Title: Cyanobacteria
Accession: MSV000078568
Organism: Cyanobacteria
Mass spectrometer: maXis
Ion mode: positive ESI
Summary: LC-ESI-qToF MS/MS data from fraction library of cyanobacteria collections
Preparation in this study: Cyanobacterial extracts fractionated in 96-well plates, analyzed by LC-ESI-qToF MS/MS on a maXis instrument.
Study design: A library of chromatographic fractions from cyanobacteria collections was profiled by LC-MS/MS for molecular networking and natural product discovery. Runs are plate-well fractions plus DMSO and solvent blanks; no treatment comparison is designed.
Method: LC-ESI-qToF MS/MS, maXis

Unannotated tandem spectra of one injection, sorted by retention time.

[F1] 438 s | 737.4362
  160.127,126
  239.188,130
  285.244,304
  493.384,187
  497.310,182
  498.306,194
  539.274,160
  734.441,169
  735.518,149
  737.442,999

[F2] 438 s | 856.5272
  195.134,922
  301.089,944
  457.207,999
  465.218,777
  475.336,777
  567.277,811
  609.447,966
  677.369,788
  769.413,777
  815.460,799

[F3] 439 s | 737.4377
  255.163,101
  313.271,98
  314.282,83
  349.237,115
  481.197,126
  494.388,104
  497.306,316
  507.402,92
  735.407,105
  737.445,999

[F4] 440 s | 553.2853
  396.211,66
  421.204,70
  450.244,83
  461.257,98
  462.228,66
  463.210,126
  523.272,75
  533.253,72
  551.264,999
  551.361,63

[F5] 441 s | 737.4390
  285.238,112
  299.144,124
  313.271,124
  314.279,104
  465.250,90
  481.205,169
  497.309,441
  498.319,119
  537.372,92
  737.444,999

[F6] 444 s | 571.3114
  105.070,81
  215.143,101
  243.941,81
  269.089,81
  313.288,141
  370.212,117
  482.703,83
  549.322,87
  569.350,83
  571.317,999

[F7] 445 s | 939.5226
  259.923,95
  266.150,97
  279.065,105
  555.332,146
  556.341,108
  631.322,116
  711.313,129
  871.658,88
  872.798,97
  939.526,999

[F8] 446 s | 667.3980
  285.240,204
  313.271,158
  347.174,101
  439.192,170
  469.272,153
  503.333,311
  557.344,118
  664.441,120
  665.464,160
  667.399,999

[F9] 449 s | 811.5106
  285.236,30
  365.232,61
  374.229,65
  469.277,135
  471.248,30
  541.295,37
  583.311,85
  777.461,42
  809.478,30
  811.515,999

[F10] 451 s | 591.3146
  135.047,67
  138.092,37
  166.087,59
  236.094,107
  285.242,38
  289.113,46
  432.311,85
  555.340,73
  589.406,135
  591.317,999

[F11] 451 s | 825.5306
  351.214,106
  497.309,167
  569.283,130
  583.254,94
  821.433,117
  821.499,100
  822.501,105
  823.380,261
  823.517,270
  825.530,999

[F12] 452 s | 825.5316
  183.065,19
  313.275,40
  351.214,34
  497.308,106
  498.313,63
  569.295,40
  822.515,32
  823.393,39
  823.515,86
  825.532,999

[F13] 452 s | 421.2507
  189.021,75
  251.099,202
  269.105,80
  313.210,73
  323.160,75
  343.144,94
  349.170,103
  366.185,79
  367.177,94
  421.251,999

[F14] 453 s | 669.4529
  239.236,172
  313.275,999
  314.272,274
  413.215,206
  414.224,285
  507.406,842
  508.408,396
  509.411,149
  651.444,280
  669.445,154

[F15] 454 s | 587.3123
  186.088,228
  187.092,57
  223.130,357
  232.095,51
  262.107,46
  396.214,92
  414.224,455
  415.227,139
  555.342,38
  587.312,999

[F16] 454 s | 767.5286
  275.198,373
  313.273,999
  314.275,180
  349.239,180
  587.467,281
  588.476,214
  589.475,168
  605.475,196
  749.512,235
  765.520,251

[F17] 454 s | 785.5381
  275.204,205
  277.208,109
  313.275,999
  314.277,199
  349.239,139
  367.248,280
  587.469,335
  588.471,95
  605.477,582
  606.479,268

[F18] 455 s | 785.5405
  275.202,259
  313.274,999
  314.279,156
  349.238,294
  367.254,447
  368.245,164
  587.465,188
  588.468,141
  605.479,571
  606.478,251

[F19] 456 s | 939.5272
  183.067,36
  347.217,52
  366.234,44
  417.211,37
  603.456,47
  621.473,40
  631.327,214
  632.337,91
  777.471,74
  939.526,999

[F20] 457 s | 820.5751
  133.073,318
  239.238,474
  313.272,571
  346.250,313
  349.237,285
  351.218,990
  475.323,267
  497.305,999
  508.432,373
  569.287,364

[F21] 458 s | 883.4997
  405.141,60
  627.263,86
  638.514,57
  659.354,133
  660.410,55
  661.463,74
  721.452,106
  726.442,90
  840.532,73
  883.502,999

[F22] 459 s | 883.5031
  313.281,44
  349.158,49
  569.276,36
  573.414,41
  627.266,53
  660.374,47
  725.432,97
  841.492,44
  847.509,37
  883.499,999

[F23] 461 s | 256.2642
  130.124,58
  135.116,59
  139.118,80
  171.139,58
  189.167,68
  189.856,58
  193.118,85
  216.264,64
  227.158,58
  256.265,999

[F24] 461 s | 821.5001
  177.127,258
  200.089,277
  313.275,333
  316.160,263
  331.235,263
  569.285,455
  659.461,300
  692.355,314
  819.482,277
  821.504,999

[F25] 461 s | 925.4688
  135.082,120
  237.970,122
  313.275,199
  357.122,118
  360.921,120
  583.249,222
  605.464,120
  922.013,999
  923.013,310
  923.427,173

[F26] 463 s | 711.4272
  97.106,115
  163.116,94
  185.046,103
  282.983,109
  465.364,157
  497.309,193
  499.307,111
  549.419,105
  642.307,126
  711.432,999

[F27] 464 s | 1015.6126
  313.274,74
  319.228,78
  365.057,72
  659.370,120
  735.476,76
  735.854,70
  850.819,70
  878.604,72
  1013.604,78
  1015.612,999

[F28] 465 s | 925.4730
  270.985,118
  583.252,389
  584.258,218
  656.279,125
  821.394,131
  880.424,169
  891.461,118
  922.010,999
  922.127,142
  923.012,174

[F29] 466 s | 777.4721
  313.283,146
  314.278,118
  331.185,142
  359.273,112
  469.280,390
  474.291,122
  501.382,105
  541.289,148
  634.317,105
  777.477,999

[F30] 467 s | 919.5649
  137.044,554
  285.247,433
  381.199,596
  575.398,421
  578.228,427
  663.251,493
  757.542,463
  789.997,590
  879.388,505
  919.569,999

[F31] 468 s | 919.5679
  136.060,541
  137.043,909
  323.018,416
  372.216,403
  381.200,458
  510.391,513
  577.228,458
  749.339,673
  879.416,451
  919.574,999

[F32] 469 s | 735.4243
  187.152,107
  223.173,122
  241.121,124
  285.241,161
  314.283,109
  479.187,128
  497.305,120
  508.392,118
  558.423,131
  735.429,999

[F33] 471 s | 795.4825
  285.240,113
  469.276,145
  470.288,108
  541.297,108
  565.273,88
  653.371,92
  749.443,218
  750.441,123
  793.468,615
  795.484,999

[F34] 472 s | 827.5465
  313.270,66
  353.225,59
  469.271,87
  497.304,80
  498.312,102
  571.308,65
  823.518,59
  824.529,111
  825.528,844
  827.547,999

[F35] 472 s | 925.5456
  583.242,239
  584.254,166
  585.258,149
  631.321,388
  767.356,592
  768.359,155
  922.010,833
  922.127,217
  923.009,464
  925.544,999

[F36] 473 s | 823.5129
  203.052,265
  313.271,356
  314.281,243
  469.275,325
  470.284,211
  497.306,356
  811.457,249
  819.487,230
  821.493,425
  823.519,999

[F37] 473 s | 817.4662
  229.149,218
  267.158,162
  313.275,182
  469.279,439
  470.273,232
  779.492,882
  780.490,628
  781.492,243
  815.464,999
  817.465,479

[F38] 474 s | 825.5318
  262.258,46
  314.268,48
  379.243,60
  413.218,54
  469.276,75
  497.308,161
  571.310,46
  663.482,67
  823.511,116
  825.531,999

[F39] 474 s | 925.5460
  583.249,254
  599.231,84
  631.332,133
  763.512,74
  767.363,260
  768.365,164
  891.451,85
  922.008,448
  923.014,156
  925.548,999

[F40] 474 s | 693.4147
  273.164,38
  281.169,33
  285.243,40
  313.274,30
  465.209,135
  466.211,91
  467.370,31
  469.277,247
  470.281,63
  693.417,999

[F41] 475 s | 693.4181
  203.056,22
  243.082,16
  247.127,11
  285.244,29
  465.210,73
  466.218,25
  469.280,124
  470.280,27
  492.375,13
  693.419,999

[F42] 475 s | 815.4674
  243.084,82
  333.203,130
  469.279,357
  470.275,149
  761.478,109
  779.492,999
  780.496,486
  781.487,150
  813.536,89
  815.470,912

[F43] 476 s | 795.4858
  211.205,276
  275.203,424
  285.241,999
  286.245,395
  287.135,314
  349.230,305
  559.436,521
  577.444,254
  793.467,308
  795.486,456

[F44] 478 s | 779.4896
  285.244,86
  333.208,223
  450.256,86
  469.279,370
  470.275,98
  551.287,96
  559.443,94
  602.457,116
  777.475,119
  779.490,999

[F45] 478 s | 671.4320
  145.103,142
  161.098,105
  281.176,327
  282.184,140
  285.244,602
  491.373,999
  492.373,574
  509.389,142
  510.383,115
  669.413,450

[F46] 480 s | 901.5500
  173.044,162
  229.143,297
  285.243,999
  286.242,274
  331.222,195
  439.344,257
  479.379,288
  519.406,236
  560.434,193
  721.486,236

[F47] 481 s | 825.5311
  313.277,84
  379.240,144
  469.279,92
  470.279,100
  497.309,126
  498.317,72
  821.504,174
  822.498,145
  823.515,353
  825.528,999

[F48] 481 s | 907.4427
  313.278,163
  520.399,140
  583.249,215
  584.263,161
  767.350,228
  837.362,148
  903.501,148
  904.512,226
  905.508,258
  907.451,999

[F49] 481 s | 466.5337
  277.212,94
  293.227,98
  342.113,92
  356.149,108
  401.219,118
  417.715,98
  421.252,127
  457.257,100
  464.775,100
  466.535,999

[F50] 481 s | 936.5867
  285.243,323
  363.091,194
  631.326,271
  632.342,187
  813.462,192
  815.439,266
  855.463,397
  895.498,999
  896.503,305
  923.528,300

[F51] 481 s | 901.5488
  285.242,999
  291.198,138
  479.368,322
  480.391,137
  519.403,324
  559.434,273
  560.440,216
  627.456,154
  722.483,138
  883.536,199

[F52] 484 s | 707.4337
  261.145,133
  262.153,99
  269.160,125
  467.380,99
  469.272,338
  470.275,153
  479.225,230
  534.326,149
  636.722,115
  707.432,999

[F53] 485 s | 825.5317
  229.138,74
  274.185,64
  379.250,108
  497.304,70
  585.453,69
  821.503,82
  822.510,164
  823.445,85
  823.515,627
  825.532,999

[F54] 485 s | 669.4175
  115.043,60
  135.010,56
  313.271,153
  316.985,58
  318.236,57
  413.181,146
  497.307,229
  498.303,84
  509.385,69
  669.417,999

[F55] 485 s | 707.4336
  185.046,145
  235.958,119
  273.186,123
  295.186,164
  469.278,151
  470.292,135
  479.223,164
  525.386,117
  698.812,111
  707.434,999

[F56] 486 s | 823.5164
  347.191,95
  349.191,84
  379.238,124
  468.392,80
  469.274,99
  497.311,107
  498.330,105
  820.500,89
  821.500,590
  823.521,999

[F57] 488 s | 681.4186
  185.041,29
  239.235,38
  313.273,48
  425.176,107
  426.184,31
  497.308,112
  498.309,85
  678.324,29
  679.431,34
  681.418,999

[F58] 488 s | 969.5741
  313.270,33
  314.280,38
  659.359,142
  660.359,46
  713.317,38
  807.518,36
  865.458,36
  926.418,46
  967.562,67
  969.571,999

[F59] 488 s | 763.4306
  189.129,175
  257.253,200
  281.172,367
  299.186,177
  313.270,340
  314.278,204
  519.402,999
  520.404,275
  537.415,232
  763.431,183

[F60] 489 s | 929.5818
  131.086,137
  149.129,145
  313.274,442
  413.215,228
  507.401,999
  508.401,303
  651.444,139
  669.456,377
  670.462,156
  749.512,152

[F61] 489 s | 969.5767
  226.951,57
  244.947,46
  252.989,43
  313.275,88
  623.392,43
  659.366,91
  661.363,47
  713.332,49
  967.553,70
  969.576,999

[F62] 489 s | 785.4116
  247.130,153
  303.159,110
  313.277,116
  321.168,225
  559.398,999
  560.405,356
  602.435,83
  719.415,73
  719.467,78
  785.413,849

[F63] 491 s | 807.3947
  226.952,65
  469.284,66
  551.154,120
  552.167,57
  563.434,103
  583.255,306
  584.251,102
  585.262,85
  805.515,76
  807.394,999

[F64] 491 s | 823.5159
  349.191,92
  374.243,71
  497.307,142
  498.318,124
  505.395,90
  567.341,85
  604.479,75
  821.374,85
  821.500,559
  823.516,999

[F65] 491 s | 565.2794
  175.112,118
  223.104,122
  226.946,161
  430.920,122
  478.226,268
  509.253,246
  537.290,198
  563.288,157
  563.399,159
  565.279,999

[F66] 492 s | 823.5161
  276.219,42
  313.279,66
  349.194,60
  497.307,175
  498.314,55
  565.257,75
  567.274,52
  777.475,43
  821.499,411
  823.513,999

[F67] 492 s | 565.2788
  226.953,97
  313.287,95
  435.217,143
  436.225,127
  449.188,122
  465.256,131
  509.250,285
  537.280,270
  538.292,133
  565.279,999

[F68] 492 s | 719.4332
  277.215,167
  279.157,159
  305.175,185
  339.252,185
  465.207,245
  495.297,480
  535.404,206
  716.429,169
  716.562,165
  719.434,999

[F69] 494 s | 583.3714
  186.089,111
  187.173,57
  213.016,52
  396.216,67
  414.231,61
  446.233,65
  537.677,53
  542.351,51
  556.419,59
  583.371,999

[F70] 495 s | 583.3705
  186.085,113
  223.127,85
  226.960,103
  316.977,92
  325.200,112
  396.212,91
  414.228,173
  581.313,95
  581.362,112
  583.371,999

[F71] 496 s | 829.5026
  275.204,252
  313.275,770
  349.239,263
  585.448,215
  587.468,635
  588.471,302
  605.475,206
  606.481,232
  827.550,868
  829.502,999

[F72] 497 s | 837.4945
  313.275,150
  385.186,141
  497.314,242
  556.689,148
  791.454,191
  792.450,204
  793.471,213
  805.502,193
  835.518,227
  837.498,999

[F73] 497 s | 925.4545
  313.267,150
  583.248,552
  584.251,168
  677.960,170
  887.447,150
  893.464,259
  894.481,202
  922.012,999
  923.011,375
  923.542,204

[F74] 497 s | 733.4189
  135.114,431
  149.097,318
  269.184,481
  298.171,281
  313.275,981
  441.241,581
  467.356,386
  477.189,300
  497.308,322
  507.399,999

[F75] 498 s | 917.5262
  575.426,311
  609.445,243
  627.457,603
  628.459,386
  755.394,542
  801.451,321
  802.439,281
  853.471,462
  899.509,207
  917.526,999

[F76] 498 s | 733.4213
  239.236,343
  313.274,999
  314.280,357
  441.254,337
  442.246,267
  481.203,288
  497.309,874
  507.410,586
  535.397,354
  733.418,430

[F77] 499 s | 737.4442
  285.243,84
  313.273,72
  481.204,69
  482.204,51
  497.307,165
  498.309,56
  507.403,50
  559.430,49
  735.523,56
  737.445,999

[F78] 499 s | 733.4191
  177.131,312
  243.083,308
  297.173,583
  313.274,971
  314.279,480
  403.142,304
  481.204,448
  497.306,999
  507.402,344
  535.404,536

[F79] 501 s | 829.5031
  275.202,215
  293.212,106
  313.274,342
  349.233,131
  519.292,136
  587.467,306
  605.472,178
  825.512,104
  827.540,197
  829.503,999

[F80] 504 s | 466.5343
  141.091,58
  181.121,61
  198.143,77
  199.110,65
  205.052,61
  218.101,53
  270.309,53
  426.149,60
  463.176,61
  466.532,999

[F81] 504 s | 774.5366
  243.084,122
  269.172,124
  285.243,556
  286.248,161
  333.201,344
  349.235,153
  465.359,151
  469.276,999
  479.371,340
  551.277,497

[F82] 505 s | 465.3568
  95.085,235
  242.280,320
  358.713,220
  366.254,170
  423.172,174
  424.274,181
  430.389,162
  463.286,262
  463.776,266
  465.350,999

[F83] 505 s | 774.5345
  211.203,174
  285.245,523
  333.204,186
  465.352,168
  469.274,999
  470.279,156
  479.370,269
  551.289,415
  559.437,168
  599.378,174

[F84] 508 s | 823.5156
  285.240,48
  313.276,46
  497.311,150
  681.413,90
  683.436,54
  695.430,64
  777.477,77
  806.513,66
  821.507,84
  823.517,999

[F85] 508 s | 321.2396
  136.078,92
  193.057,87
  251.091,102
  252.123,98
  279.196,132
  319.148,96
  319.184,132
  319.223,120
  319.305,106
  321.239,999

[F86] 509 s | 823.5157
  313.267,57
  497.308,133
  567.268,38
  570.307,50
  577.447,44
  695.427,41
  805.495,43
  806.514,44
  821.505,77
  823.516,999

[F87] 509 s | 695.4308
  109.102,53
  301.191,55
  313.271,84
  439.202,159
  440.192,55
  475.307,66
  497.307,288
  498.308,65
  517.388,65
  695.431,999

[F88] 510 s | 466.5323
  179.103,70
  183.151,71
  242.283,63
  302.003,58
  321.239,63
  416.151,62
  463.292,72
  463.883,60
  464.299,94
  466.533,999

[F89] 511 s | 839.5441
  365.227,40
  497.306,113
  498.311,26
  583.303,67
  681.418,76
  682.422,67
  695.430,24
  795.459,46
  837.495,51
  839.546,999

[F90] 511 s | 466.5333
  111.119,86
  231.088,67
  243.942,72
  331.155,71
  365.163,65
  428.251,71
  431.435,75
  449.336,63
  464.304,61
  466.532,999

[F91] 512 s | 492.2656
  288.126,320
  315.274,320
  329.136,458
  361.689,353
  364.153,353
  365.158,342
  462.771,441
  469.768,326
  478.768,927
  492.261,999

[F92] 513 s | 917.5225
  469.274,831
  507.362,686
  576.426,806
  606.298,686
  610.457,999
  612.449,698
  627.469,867
  789.967,795
  835.465,975
  853.473,686

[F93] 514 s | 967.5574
  313.274,26
  405.126,19
  497.305,16
  659.360,97
  660.367,45
  711.315,26
  712.332,31
  805.503,29
  963.491,17
  967.559,999

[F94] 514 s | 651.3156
  128.954,90
  227.974,98
  247.088,98
  459.216,101
  517.744,92
  547.264,384
  548.273,274
  561.246,270
  562.256,384
  651.316,999

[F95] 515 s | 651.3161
  535.269,60
  546.253,58
  547.269,592
  548.270,272
  549.268,86
  561.249,493
  562.249,170
  563.259,101
  565.272,72
  651.316,999

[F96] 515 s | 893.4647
  363.216,103
  387.272,109
  583.257,370
  633.451,255
  634.450,119
  798.313,130
  806.529,160
  875.447,105
  890.548,121
  893.465,999

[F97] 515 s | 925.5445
  273.187,117
  631.328,110
  677.969,126
  721.447,115
  789.996,179
  893.473,117
  922.003,603
  923.008,185
  923.443,121
  925.547,999

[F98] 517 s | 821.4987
  285.245,126
  373.115,121
  457.205,115
  497.310,367
  498.311,163
  507.396,111
  569.326,136
  587.462,139
  749.510,124
  821.497,999

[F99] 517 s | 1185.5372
  589.247,41
  593.274,999
  594.279,355
  595.280,112
  628.201,43

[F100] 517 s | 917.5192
  313.267,659
  507.363,999
  609.440,759
  627.446,689
  628.461,979
  637.252,939
  677.971,709
  734.368,719
  854.471,789
  917.525,719
